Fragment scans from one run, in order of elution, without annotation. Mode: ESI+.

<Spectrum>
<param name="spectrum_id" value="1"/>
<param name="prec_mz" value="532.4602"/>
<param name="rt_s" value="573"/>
<x>42.9144 55.0187 71.0856 83.0514 89.0089 104.9961 115.0228 143.0176 161.0344 257.2814 287.2039 301.2302 310.0455 329.2294</x>
<I>10 10 5 10 19 5 15 100 24 5 5 5 5 39</I>
</Spectrum>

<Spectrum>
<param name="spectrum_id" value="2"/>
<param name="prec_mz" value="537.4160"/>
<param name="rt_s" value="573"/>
<x>51.0685 134.0533 143.0210 147.0695 148.0716 161.0326 177.0865 187.0699 214.9358 281.0637 281.3017 282.0683 416.0349 537.4164</x>
<I>8 4 8 8 4 4 4 4 4 16 8 12 8 100</I>
</Spectrum>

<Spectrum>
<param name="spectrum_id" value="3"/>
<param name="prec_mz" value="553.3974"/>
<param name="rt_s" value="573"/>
<x>90.9110 93.0731 96.0412 118.9995 147.8733 154.0199 166.0105 202.0036 259.8145 263.2167 299.3161 313.1888 537.4099 553.3965</x>
<I>28 14 14 14 14 14 14 14 14 14 28 42 100 56</I>
</Spectrum>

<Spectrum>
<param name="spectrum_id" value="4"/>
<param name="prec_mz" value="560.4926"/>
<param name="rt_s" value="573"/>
<x>46.0654 62.9005 97.0423 112.0950 114.0917 131.9884 155.9163 186.9987 190.1212 213.8924 239.7899 289.1459 304.3776 313.1838</x>
<I>100 12 12 12 12 12 12 12 12 12 12 12 12 12</I>
</Spectrum>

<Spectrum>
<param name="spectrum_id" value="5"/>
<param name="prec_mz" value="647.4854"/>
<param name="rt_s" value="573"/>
<x>86.8988 94.8700 180.8409 184.2130 195.8354 239.1005 257.2137 262.7085 264.8267 272.0775 273.7328 293.2612 347.1407 647.4857</x>
<I>5 5 5 5 5 5 5 5 5 5 5 5 5 100</I>
</Spectrum>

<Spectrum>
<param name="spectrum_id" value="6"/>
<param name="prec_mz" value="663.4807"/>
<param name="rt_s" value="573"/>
<x>127.8922 136.0655 175.1319 175.9437 196.8850 212.7778 428.0567 441.3032 495.2934 524.0742 551.3586 607.4155 647.4857 663.4825</x>
<I>6 17 6 6 6 6 17 12 17 12 49 100 29 69</I>
</Spectrum>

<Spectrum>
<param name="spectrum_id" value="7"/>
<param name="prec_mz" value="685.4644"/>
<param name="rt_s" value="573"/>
<x>44.9204 62.0740 88.0964 101.9342 122.9503 126.0347 342.0275 429.1187 430.1062 495.2966 551.3454 607.4155 663.4789 685.4722</x>
<I>15 15 15 15 15 15 30 30 30 30 30 45 45 100</I>
</Spectrum>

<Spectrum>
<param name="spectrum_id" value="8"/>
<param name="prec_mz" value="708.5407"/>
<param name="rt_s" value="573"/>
<x>42.9061 46.0654 49.9002 88.8936 91.8905 124.1422 161.1985 196.8476 241.2589 551.3586 607.4155 663.4825 685.4648 708.5421</x>
<I>3 10 3 3 7 3 3 3 3 10 46 100 10 24</I>
</Spectrum>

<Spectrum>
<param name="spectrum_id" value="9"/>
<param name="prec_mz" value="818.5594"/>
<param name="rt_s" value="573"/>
<x>156.0831 167.0025 193.8873 197.1000 197.9513 203.0195 216.0271 225.2514 227.8851 382.2486 551.3553 607.4016 663.4789 708.5309</x>
<I>91 26 13 13 13 13 13 13 13 26 26 65 100 26</I>
</Spectrum>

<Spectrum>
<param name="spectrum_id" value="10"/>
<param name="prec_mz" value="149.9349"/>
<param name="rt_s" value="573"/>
<x>45.0392 49.9152 51.0154 53.0039 56.0515 58.0556 58.9758 61.0124 65.0419 66.0454 70.0668 88.0808 94.0370 108.9073</x>
<I>7 7 7 7 14 7 7 40 27 20 20 14 14 100</I>
</Spectrum>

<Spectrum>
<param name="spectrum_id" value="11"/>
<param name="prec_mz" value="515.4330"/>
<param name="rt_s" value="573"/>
<x>55.0188 89.0065 115.0246 143.0196 146.0082 147.0204 155.0405 157.0928 158.1073 161.0312 317.0638 408.8889 427.3543 450.0952</x>
<I>18 12 12 100 6 6 6 6 6 12 12 12 12 12</I>
</Spectrum>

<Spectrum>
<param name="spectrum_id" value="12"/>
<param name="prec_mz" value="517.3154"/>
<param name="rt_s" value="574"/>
<x>145.0182 156.0781 156.8991 170.9524 178.0794 179.1557 180.8848 182.8045 183.0364 340.7455 459.2921 468.0012 503.3180 517.3120</x>
<I>9 9 5 5 5 9 5 5 5 9 9 9 9 100</I>
</Spectrum>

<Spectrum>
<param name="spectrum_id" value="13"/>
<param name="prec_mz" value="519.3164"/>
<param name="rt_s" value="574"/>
<x>124.9534 156.0799 161.9366 167.1481 168.0232 170.8753 174.0163 253.7438 266.9355 281.0549 293.1439 297.0331 517.3216 519.3214</x>
<I>11 11 6 6 6 6 6 11 11 11 11 11 11 100</I>
</Spectrum>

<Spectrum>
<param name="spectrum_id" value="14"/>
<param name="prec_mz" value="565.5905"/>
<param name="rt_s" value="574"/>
<x>88.9614 94.0425 95.0880 148.8562 150.9727 156.0799 281.3094 282.2838 299.3192 309.3438 310.3259 327.3509 547.8345 565.5875</x>
<I>25 25 25 25 25 25 50 64 64 39 68 64 39 100</I>
</Spectrum>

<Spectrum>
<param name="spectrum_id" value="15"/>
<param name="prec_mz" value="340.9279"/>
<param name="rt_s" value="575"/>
<x>44.0506 46.0674 59.0535 86.0991 98.9890 132.0758 141.0733 164.9225 167.0881 223.9859 224.9081 229.0453 285.9126 304.9227</x>
<I>8 100 8 8 8 8 8 8 8 8 8 8 12 12</I>
</Spectrum>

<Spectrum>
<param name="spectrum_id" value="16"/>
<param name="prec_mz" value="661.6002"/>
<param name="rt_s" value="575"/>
<x>182.8026 244.8724 254.9899 273.0804 295.0213 419.1833 428.7411 513.8814 568.6597 614.3741 620.7969 639.5936 650.3616 661.5955</x>
<I>12 12 12 12 12 12 12 12 12 12 12 12 12 100</I>
</Spectrum>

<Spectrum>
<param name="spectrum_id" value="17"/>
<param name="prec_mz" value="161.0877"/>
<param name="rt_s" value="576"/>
<x>43.0195 49.9768 56.0494 60.9871 70.0668 72.0821 84.0806 91.0546 96.9581 98.1003 101.0622 105.0784 120.0553 131.0554</x>
<I>11 11 22 11 11 22 100 11 11 22 11 11 11 11</I>
</Spectrum>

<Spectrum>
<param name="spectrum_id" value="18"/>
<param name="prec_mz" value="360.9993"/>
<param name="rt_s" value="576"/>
<x>136.0641 137.0133 164.9333 167.0772 188.0788 202.1038 222.1012 226.0456 236.0532 264.2717 265.0124 268.9414 323.1966 342.9957</x>
<I>67 67 67 67 100 67 67 67 67 67 67 67 67 67</I>
</Spectrum>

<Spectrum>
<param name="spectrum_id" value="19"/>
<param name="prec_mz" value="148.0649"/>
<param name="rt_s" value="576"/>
<x>41.0425 42.0443 56.0525 57.0565 60.9509 62.0121 84.0484 85.0836 91.0506 106.9072 112.1488 120.0507 122.1136 132.0871</x>
<I>9 11 32 11 11 11 100 43 11 43 11 11 11 11</I>
</Spectrum>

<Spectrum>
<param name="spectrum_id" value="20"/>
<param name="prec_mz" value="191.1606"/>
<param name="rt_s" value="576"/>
<x>57.9721 59.0535 64.8889 74.0510 81.0302 84.0445 93.0732 108.9028 120.0815 132.0855 133.0888 134.0861 148.1163 191.1615</x>
<I>6 6 6 6 6 6 6 32 11 11 6 6 100 11</I>
</Spectrum>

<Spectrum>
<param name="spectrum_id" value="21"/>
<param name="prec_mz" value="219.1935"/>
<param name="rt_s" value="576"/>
<x>43.0499 54.9844 60.0502 71.0431 74.0631 81.0732 83.8887 84.0432 88.8659 130.0550 132.0838 136.9294 148.0855 176.1510</x>
<I>25 50 25 25 25 25 25 25 25 50 50 75 50 100</I>
</Spectrum>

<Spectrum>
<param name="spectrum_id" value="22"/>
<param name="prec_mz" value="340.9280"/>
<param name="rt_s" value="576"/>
<x>44.0506 46.0674 53.0407 56.8985 75.8835 86.0951 94.0561 102.9770 141.8756 142.8347 149.0705 165.1409 223.9901 263.9656</x>
<I>10 100 10 10 10 10 10 10 10 10 10 10 20 20</I>
</Spectrum>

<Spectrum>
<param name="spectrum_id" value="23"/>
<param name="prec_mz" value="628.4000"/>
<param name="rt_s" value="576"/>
<x>46.0655 86.1108 124.8967 141.0949 153.8388 165.0434 169.1965 176.8643 204.8502 254.0683 282.0947 299.3701 388.8527 628.4009</x>
<I>25 25 25 25 25 25 50 25 25 25 25 25 50 100</I>
</Spectrum>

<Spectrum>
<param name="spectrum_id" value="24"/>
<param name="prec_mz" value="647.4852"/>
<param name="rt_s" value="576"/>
<x>141.0749 150.8466 154.8847 155.0981 157.8299 161.1310 173.8735 181.9390 230.1526 235.2398 262.1649 268.7869 270.0118 441.3039</x>
<I>50 50 50 50 50 50 50 50 50 100 50 50 50 100</I>
</Spectrum>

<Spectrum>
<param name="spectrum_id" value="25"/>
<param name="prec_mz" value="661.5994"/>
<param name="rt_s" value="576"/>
<x>44.0441 140.1583 142.9557 144.9572 152.0001 156.9572 160.9259 162.1870 169.0485 180.1445 188.8698 594.6959 647.4867 661.5953</x>
<I>27 13 13 13 13 13 13 13 13 13 13 27 67 100</I>
</Spectrum>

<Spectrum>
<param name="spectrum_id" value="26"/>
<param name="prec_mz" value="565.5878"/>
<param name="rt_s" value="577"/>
<x>58.0084 98.9876 147.1498 178.1000 282.2907 299.3069 309.3387 310.3331 312.7740 327.3482 431.3815 472.1876 507.8587 547.8177</x>
<I>40 40 40 40 60 60 40 40 40 100 40 40 40 40</I>
</Spectrum>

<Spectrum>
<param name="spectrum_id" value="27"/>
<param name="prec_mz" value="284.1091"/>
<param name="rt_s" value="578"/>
<x>45.0354 71.8866 73.0278 78.9874 89.0634 100.0221 110.0748 136.0624 152.0624 194.0500 210.0888 212.0407 215.7589 242.0741</x>
<I>9 9 9 9 9 9 9 100 21 9 9 13 9 9</I>
</Spectrum>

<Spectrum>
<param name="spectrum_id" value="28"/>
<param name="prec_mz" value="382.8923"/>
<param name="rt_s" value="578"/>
<x>46.0674 119.0503 164.1563 182.0830 183.0914 184.0778 194.8260 207.2588 227.8705 235.1298 239.7815 303.3295 349.2076 364.8823</x>
<I>32 32 32 100 32 32 16 32 16 16 32 32 32 32</I>
</Spectrum>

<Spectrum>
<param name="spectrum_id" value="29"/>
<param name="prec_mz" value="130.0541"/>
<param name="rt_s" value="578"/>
<x>41.0389 43.0296 44.0506 55.0563 56.0504 57.0714 67.0542 69.0366 70.0680 77.0386 84.0832 85.0317 122.0250</x>
<I>35 4 7 4 55 18 7 4 33 7 100 4 4</I>
</Spectrum>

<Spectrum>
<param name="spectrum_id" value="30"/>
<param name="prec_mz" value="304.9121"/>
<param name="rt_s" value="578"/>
<x>72.9426 84.0471 86.0977 110.0762 112.0922 124.0829 127.1242 150.0605 184.0835 185.0764 214.1065 232.1139 243.1380 270.0971</x>
<I>50 50 50 75 75 50 50 100 75 75 75 75 75 100</I>
</Spectrum>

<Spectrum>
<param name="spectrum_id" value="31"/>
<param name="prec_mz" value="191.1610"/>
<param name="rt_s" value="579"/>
<x>108.9057 132.0838 133.0936 134.0991 148.1146 191.1615</x>
<I>38 18 5 6 100 5</I>
</Spectrum>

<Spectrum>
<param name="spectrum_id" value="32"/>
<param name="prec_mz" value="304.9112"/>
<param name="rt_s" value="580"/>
<x>46.0664 110.0777 112.0937 114.0603 123.0721 132.0321 142.0313 150.0588 156.0798 184.0759 232.1225 243.1358 252.0807 270.1041</x>
<I>66 66 100 66 66 34 34 100 66 66 66 66 100 100</I>
</Spectrum>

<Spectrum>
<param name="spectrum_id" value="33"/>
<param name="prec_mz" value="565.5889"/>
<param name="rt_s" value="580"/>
<x>89.0475 169.2020 180.1878 281.2974 282.2835 299.3116 309.3436 310.3207 327.3481 339.9571 368.6774 412.8026 528.0784 531.8994</x>
<I>40 40 40 40 60 100 40 79 60 40 40 40 40 40</I>
</Spectrum>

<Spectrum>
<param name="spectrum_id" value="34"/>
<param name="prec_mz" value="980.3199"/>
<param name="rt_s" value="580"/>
<x>51.0545 64.0280 69.0342 243.9693 328.3813 355.0887 395.2025 429.1077 503.1190 513.2283 549.4965 560.6114 565.5369 592.4941</x>
<I>50 50 50 50 76 76 50 100 100 50 50 50 50 50</I>
</Spectrum>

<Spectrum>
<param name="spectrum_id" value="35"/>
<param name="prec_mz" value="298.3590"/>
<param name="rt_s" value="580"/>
<x>61.0113 61.9889 65.0759 65.9678 73.0303 74.1007 79.0437 95.0852 97.0439 136.0642 166.1050 178.0982 193.1116 239.1271</x>
<I>20 20 20 20 20 40 20 20 20 100 40 40 60 40</I>
</Spectrum>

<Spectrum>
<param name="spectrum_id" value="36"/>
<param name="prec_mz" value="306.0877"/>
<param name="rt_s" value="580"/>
<x>84.0484 85.0409 96.0208 103.9448 106.9509 108.0276 111.1050 112.0953 113.0421 127.1592 130.0518 177.0401 186.0337 243.0462</x>
<I>40 40 20 20 20 20 20 20 40 20 100 40 40 40</I>
</Spectrum>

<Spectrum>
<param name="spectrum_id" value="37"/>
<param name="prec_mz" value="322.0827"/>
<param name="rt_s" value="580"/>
<x>97.0647 101.0622 130.0518 132.8490 134.8929 138.1310 167.0755 176.0616 211.0190 217.0616 287.1783 303.9102 304.1674 305.1978</x>
<I>67 67 67 33 33 33 67 67 67 67 67 67 67 100</I>
</Spectrum>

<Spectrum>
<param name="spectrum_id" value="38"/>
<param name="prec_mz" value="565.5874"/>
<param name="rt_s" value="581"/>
<x>142.9709 146.0184 149.0277 153.8092 227.1225 232.8405 260.9740 281.3094 282.2956 299.3167 310.3185 327.3484 446.8452 565.5842</x>
<I>25 25 50 25 50 50 50 50 50 100 50 50 50 75</I>
</Spectrum>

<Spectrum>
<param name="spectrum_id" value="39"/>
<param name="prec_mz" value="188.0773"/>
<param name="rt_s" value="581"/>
<x>58.0674 62.9285 72.0822 79.0537 83.0913 84.0871 93.0719 97.0675 100.0771 102.0934 104.9546 114.0935 118.0665 126.9707</x>
<I>30 15 100 15 15 15 15 30 37 15 22 15 30 15</I>
</Spectrum>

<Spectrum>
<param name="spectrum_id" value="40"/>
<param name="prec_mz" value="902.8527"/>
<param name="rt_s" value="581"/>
<x>46.0665 84.9294 153.0815 163.1909 350.9250 392.1411 450.4202 523.2714 523.5671 529.2195 601.5394 603.5576 885.8369 902.8456</x>
<I>11 11 11 11 11 11 11 11 11 11 21 100 16 81</I>
</Spectrum>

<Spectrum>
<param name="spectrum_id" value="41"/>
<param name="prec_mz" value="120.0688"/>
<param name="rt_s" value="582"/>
<x>42.0352 51.0244 53.0396 56.0504 57.0342 58.0673 59.0751 60.0807 65.0407 74.0619 75.0582 77.0399 91.0546 103.0569</x>
<I>4 4 4 100 7 7 4 4 7 21 4 4 6 6</I>
</Spectrum>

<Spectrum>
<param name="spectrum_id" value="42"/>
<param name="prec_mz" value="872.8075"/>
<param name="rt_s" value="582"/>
<x>43.0397 296.8223 435.4923 489.0492 531.3324 534.7263 573.5057 575.0314 575.5336 599.5311 601.5355 836.7192 854.9277 855.7785</x>
<I>66 66 66 66 66 66 66 66 100 100 66 66 66 100</I>
</Spectrum>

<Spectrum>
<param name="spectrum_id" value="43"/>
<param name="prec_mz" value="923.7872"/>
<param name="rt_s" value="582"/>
<x>176.8269 287.2567 430.8037 431.9333 432.1524 433.7754 433.9393 435.0671 444.5099 715.9055 851.8199 855.8073 887.8870 923.8004</x>
<I>15 15 8 8 8 8 8 8 15 15 15 15 15 100</I>
</Spectrum>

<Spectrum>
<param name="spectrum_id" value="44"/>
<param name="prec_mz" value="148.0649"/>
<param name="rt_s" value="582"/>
<x>40.9318 41.0425 41.9933 45.0213 51.0385 56.0514 57.0523 60.9081 61.9557 64.9263 74.0075 84.0471 85.0512 106.9043</x>
<I>6 8 8 8 8 30 8 6 6 15 8 100 15 8</I>
</Spectrum>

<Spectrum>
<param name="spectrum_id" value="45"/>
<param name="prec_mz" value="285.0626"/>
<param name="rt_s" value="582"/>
<x>40.9444 56.0525 123.1158 137.0692 175.9850 183.1219 185.1739 191.1188 191.8169 198.8602 227.9342 250.9975 253.0769 278.1267</x>
<I>43 50 50 50 43 43 43 43 43 50 50 100 50 100</I>
</Spectrum>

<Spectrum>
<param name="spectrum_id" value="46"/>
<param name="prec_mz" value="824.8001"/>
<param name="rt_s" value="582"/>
<x>166.9500 193.0822 198.8761 223.8366 257.1690 354.2682 420.7816 432.7047 442.1634 456.0567 492.0841 542.5608 551.5244 788.8965</x>
<I>33 33 33 33 33 33 33 33 33 33 33 67 100 67</I>
</Spectrum>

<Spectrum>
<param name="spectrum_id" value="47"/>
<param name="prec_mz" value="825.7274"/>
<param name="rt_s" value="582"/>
<x>80.0653 145.8180 147.8582 165.9329 172.0382 225.1821 232.7932 249.2638 253.2401 260.7786 261.1350 551.5244 595.1552 825.7227</x>
<I>18 18 18 36 18 18 18 18 18 18 18 36 36 100</I>
</Spectrum>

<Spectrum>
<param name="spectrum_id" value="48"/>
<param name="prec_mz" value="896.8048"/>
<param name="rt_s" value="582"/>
<x>127.0561 140.0402 158.8875 160.8100 181.1437 228.1676 262.1034 328.3202 349.7042 597.5095 599.5139 658.3206 879.7773 896.8038</x>
<I>17 17 17 17 17 17 17 17 17 34 86 34 52 100</I>
</Spectrum>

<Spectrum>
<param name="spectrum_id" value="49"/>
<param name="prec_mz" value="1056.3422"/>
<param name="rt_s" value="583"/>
<x>133.8681 156.1377 156.8885 168.0887 171.1233 181.8707 193.0353 302.6886 355.0914 356.0905 504.1125 515.2106 663.6826 1020.6302</x>
<I>100 50 50 50 50 50 50 100 100 100 100 100 100 100</I>
</Spectrum>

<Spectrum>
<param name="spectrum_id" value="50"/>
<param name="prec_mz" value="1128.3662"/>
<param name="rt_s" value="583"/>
<x>164.8773 175.1471 178.0099 183.1029 184.0549 191.1382 216.8462 251.8555 253.1350 355.0808 402.8270 667.3989 801.3278 1128.3762</x>
<I>20 20 40 20 20 20 20 20 20 40 40 40 40 100</I>
</Spectrum>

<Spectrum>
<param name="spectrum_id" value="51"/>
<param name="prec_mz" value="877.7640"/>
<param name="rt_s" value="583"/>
<x>46.0654 121.0211 157.8916 178.0285 204.2149 207.8986 212.1389 221.8329 577.5410 578.5513 603.5670 604.5618 841.8609 877.7562</x>
<I>12 8 8 8 8 8 8 8 15 32 12 26 15 100</I>
</Spectrum>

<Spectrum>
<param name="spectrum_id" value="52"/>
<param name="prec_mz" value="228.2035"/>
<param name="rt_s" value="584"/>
<x>45.9377 47.9335 72.9485 88.9865 92.1211 105.0523 119.0886 155.8884 157.0574 158.8944 161.1183 161.8255 162.0366 162.9682</x>
<I>86 100 100 86 86 100 100 100 86 86 86 86 86 86</I>
</Spectrum>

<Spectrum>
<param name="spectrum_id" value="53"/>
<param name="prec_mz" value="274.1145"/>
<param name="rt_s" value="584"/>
<x>75.0326 76.9621 99.0546 105.0581 121.0721 156.0533 170.9247 175.1135 185.1069 185.7978 186.0162 189.9315 206.1232 262.7908</x>
<I>50 50 100 50 50 50 43 43 43 43 43 50 50 50</I>
</Spectrum>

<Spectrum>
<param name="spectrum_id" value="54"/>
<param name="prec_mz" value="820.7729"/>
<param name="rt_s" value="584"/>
<x>199.0841 207.1030 209.1426 213.1595 224.9458 245.1009 248.0780 255.7982 280.9862 283.0135 286.7161 292.7514 356.7748 549.5159</x>
<I>50 50 50 50 50 50 50 50 50 50 50 50 100 100</I>
</Spectrum>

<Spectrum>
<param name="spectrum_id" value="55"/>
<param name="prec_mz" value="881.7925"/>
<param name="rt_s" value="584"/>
<x>72.8945 130.8269 133.8501 136.9868 159.0911 169.8039 172.2077 212.1962 213.1308 228.0741 240.9405 333.2839 863.9128 881.7954</x>
<I>12 12 12 12 12 24 12 12 12 12 12 24 24 100</I>
</Spectrum>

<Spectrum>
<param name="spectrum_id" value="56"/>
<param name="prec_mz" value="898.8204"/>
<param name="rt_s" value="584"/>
<x>154.8828 157.1173 163.8646 188.0246 214.0961 230.9526 259.2601 261.2370 367.2080 599.5479 601.5455 742.5378 881.7996 898.8287</x>
<I>18 18 18 18 18 18 18 18 36 72 54 36 54 100</I>
</Spectrum>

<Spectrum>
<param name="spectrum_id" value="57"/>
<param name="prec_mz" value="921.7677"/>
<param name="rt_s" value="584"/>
<x>172.1118 211.2617 221.0926 233.2972 236.8222 296.2533 310.8357 316.9758 322.9941 348.9973 369.1387 413.8366 898.7697 921.7676</x>
<I>15 15 30 15 15 15 15 15 15 15 15 30 30 100</I>
</Spectrum>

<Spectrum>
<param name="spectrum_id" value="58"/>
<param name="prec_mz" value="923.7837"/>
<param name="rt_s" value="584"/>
<x>179.2250 180.2236 215.2575 222.0905 231.0167 248.7602 273.1010 273.2334 276.7244 319.9854 731.7245 827.8032 887.7817 923.7740</x>
<I>11 11 11 11 11 11 11 11 11 21 21 21 32 100</I>
</Spectrum>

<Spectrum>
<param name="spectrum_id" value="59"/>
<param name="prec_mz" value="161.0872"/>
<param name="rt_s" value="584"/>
<x>42.0398 47.9541 53.0162 56.0399 65.9986 67.0152 68.0523 79.0325 81.9666 93.0476 115.0352 120.0585 121.0646 122.8510</x>
<I>20 20 20 20 20 20 20 100 20 80 20 60 20 20</I>
</Spectrum>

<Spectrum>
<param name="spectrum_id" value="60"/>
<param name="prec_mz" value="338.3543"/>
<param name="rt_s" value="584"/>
<x>57.0693 69.0682 71.0846 72.0464 81.0745 83.0888 93.0679 97.1049 101.0637 107.0934 111.0828 114.0950 121.1064 155.0948</x>
<I>60 40 40 40 40 80 40 40 100 40 40 60 40 60</I>
</Spectrum>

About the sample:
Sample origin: Homo sapiens
Instrument: ABI Sciex 6600 TripleTOF
Material: breast cancer cells
Strain: MCF-7
Genotype: YEATS9 knockdown
Sample: chromatography: Reversed phase; ACQUITY UPLC BEH Amide (100 x 2.1mm,1.7um); sample source: MCF-7 cell
Title: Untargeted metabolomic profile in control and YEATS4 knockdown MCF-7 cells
